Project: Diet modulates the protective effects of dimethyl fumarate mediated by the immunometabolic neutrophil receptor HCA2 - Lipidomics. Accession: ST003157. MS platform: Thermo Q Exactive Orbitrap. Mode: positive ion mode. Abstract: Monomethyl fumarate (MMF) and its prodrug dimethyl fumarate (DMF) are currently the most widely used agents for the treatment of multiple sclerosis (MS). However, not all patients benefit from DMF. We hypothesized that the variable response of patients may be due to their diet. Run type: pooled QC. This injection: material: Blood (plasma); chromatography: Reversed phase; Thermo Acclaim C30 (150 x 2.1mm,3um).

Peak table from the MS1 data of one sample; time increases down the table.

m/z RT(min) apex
827.699 16.42 1.1e6
776.651 16.42 1.1e6
1242.078 16.42 4.6e5
661.583 16.42 4.3e5
786.635 16.42 2.6e5
1326.101 16.46 2.4e6
808.621 16.46 7.8e5
1216.064 16.46 7.3e5
603.532 16.46 3.9e5
998.757 16.46 2.3e5
900.680 16.46 2.1e5
908.734 16.46 1.9e5
576.535 16.50 1.1e6
980.278 16.50 8.1e5
465.394 16.50 7.2e5
577.516 16.50 6.5e5
1220.037 16.50 5.6e5
493.425 16.50 4.7e5
824.647 16.50 4.2e5
913.689 16.50 2.6e5
974.750 16.50 2.0e5
581.491 16.50 2.0e5
830.602 16.50 1.8e5
503.446 16.50 1.8e5
734.605 16.50 1.7e5
1309.160 16.53 4.1e6
802.667 16.53 4.0e6
836.652 16.53 4.4e5
687.553 16.55 7.0e6
648.629 16.55 5.4e6
682.598 16.55 5.1e6
612.608 16.55 1.3e6
1318.234 16.55 1.3e6
1335.176 16.55 1.2e6
841.717 16.55 8.6e5
686.584 16.55 5.4e5
782.604 16.55 4.0e5
1022.758 16.55 3.5e5
760.621 16.59 1.5e6
495.441 16.59 1.2e6
521.457 16.59 9.1e5
856.676 16.59 8.0e5
703.527 16.59 6.5e5
619.603 16.59 5.2e5
804.586 16.59 3.3e5
1352.118 16.59 2.3e5
707.678 16.59 2.1e5
383.315 16.59 2.0e5
863.701 16.59 1.7e5
749.548 16.62 2.2e6
744.593 16.62 9.3e5
727.566 16.62 8.7e5
810.682 16.62 2.9e5
803.701 16.64 6.2e5
852.684 16.67 2.9e6
1517.422 16.67 1.0e6
1516.421 16.67 6.8e5
1361.194 16.67 2.2e5
1353.122 16.67 1.9e5
713.569 16.71 7.1e6
708.614 16.71 5.0e6
676.621 16.71 1.8e6
654.640 16.71 1.6e6
854.697 16.71 1.5e6
519.441 16.71 1.1e6
870.694 16.71 1.0e6
729.543 16.71 8.0e5
491.409 16.71 6.7e5
937.745 16.71 6.4e5
911.729 16.71 5.4e5
1283.144 16.71 2.9e5
1000.770 16.71 2.6e5
736.646 16.71 2.6e5
636.628 16.71 2.3e5
784.621 16.71 2.0e5
750.636 16.71 2.0e5
644.595 16.75 8.5e6
604.602 16.75 4.6e6
622.613 16.75 2.0e6
810.639 16.75 7.8e5
1266.200 16.75 5.4e5
586.592 16.75 5.3e5
874.667 16.75 4.0e5
767.618 16.75 2.4e5
660.568 16.75 2.0e5
1167.591 16.75 2.0e5
832.619 16.75 1.9e5
905.669 16.80 7.7e6
917.720 16.80 3.9e6
973.657 16.80 2.5e6
1041.644 16.80 1.8e6
877.727 16.80 1.5e6
1109.632 16.80 1.3e6
922.659 16.80 9.2e5
1652.373 16.80 8.3e5
818.663 16.80 8.1e5
895.640 16.80 7.6e5
1177.620 16.80 6.3e5
919.687 16.80 6.1e5
1459.287 16.80 6.0e5
913.771 16.80 5.6e5
987.674 16.80 4.9e5
838.183 16.80 4.9e5
1123.649 16.80 4.8e5
1055.661 16.80 4.7e5
853.654 16.80 4.5e5
963.628 16.80 4.4e5
1245.606 16.80 4.2e5
990.647 16.80 4.2e5
1024.772 16.80 3.8e5
933.695 16.80 3.7e5
1031.614 16.80 3.7e5
1191.636 16.80 3.4e5
1058.632 16.80 3.2e5
778.607 16.80 3.2e5
1245.027 16.80 2.9e5
1126.621 16.80 2.6e5
1732.409 16.80 2.5e5
1630.388 16.80 2.4e5
1194.607 16.80 2.3e5
797.693 16.80 2.3e5
1259.624 16.80 2.2e5
1313.594 16.80 1.8e5
872.176 16.80 1.8e5
629.548 16.84 9.6e5
815.638 16.84 6.2e5
866.659 16.84 2.4e5
1099.603 16.84 2.0e5
905.714 16.84 1.7e5
874.750 16.84 1.7e5
828.684 16.87 2.1e6
844.678 16.87 1.6e6
998.757 16.87 5.6e5
937.607 16.87 2.7e5
912.768 16.90 8.9e5
954.788 16.90 4.5e5
879.737 16.90 2.7e5
953.794 16.90 2.5e5
1649.375 16.92 4.9e5
614.624 16.92 4.5e5
794.688 16.96 6.0e6
812.699 16.96 5.0e6
632.635 16.96 2.8e6
902.666 16.96 4.2e5
786.639 16.96 3.7e5
1038.644 16.96 2.6e5
1646.372 16.96 2.1e5
1106.630 16.96 1.8e5
891.706 16.98 5.7e5
865.689 16.98 3.3e5
920.313 17.01 7.7e6
670.612 17.01 1.2e6
672.628 17.03 1.5e6
675.555 17.03 1.3e6
650.646 17.03 1.2e6
630.620 17.03 5.1e5
648.631 17.03 2.6e5
950.760 17.03 1.8e5
894.696 17.05 2.0e6
739.586 17.05 8.7e5
734.631 17.05 6.5e5
916.675 17.05 1.9e5
765.603 17.12 7.2e5
760.647 17.12 6.1e5
1000.777 17.12 5.8e5
789.602 17.14 1.9e6
784.648 17.14 1.6e6
805.578 17.14 3.3e5
701.572 17.14 2.1e5
767.619 17.14 1.9e5
1590.445 17.16 5.0e5
646.613 17.19 1.6e6
624.631 17.19 1.1e6
892.712 17.19 3.2e5
606.620 17.19 2.9e5
1054.302 17.22 4.8e5
684.629 17.22 3.7e5
915.708 17.30 1.3e6
769.613 17.30 1.0e6
747.631 17.30 9.2e5
910.753 17.30 8.3e5
785.589 17.30 2.9e5
477.337 17.30 1.9e5
761.628 17.30 1.8e5
870.697 17.33 2.9e6
976.776 17.33 2.3e5
668.657 17.35 2.8e6
650.646 17.35 4.0e5
733.615 17.35 4.0e5
751.626 17.35 2.8e5
773.604 17.35 2.8e5
892.678 17.35 2.7e5
986.760 17.35 1.9e5
836.697 17.35 1.8e5
690.639 17.39 3.3e6
1326.263 17.39 2.6e5
658.613 17.42 9.0e6
618.620 17.42 3.6e6
636.631 17.42 1.7e6
600.609 17.42 4.3e5
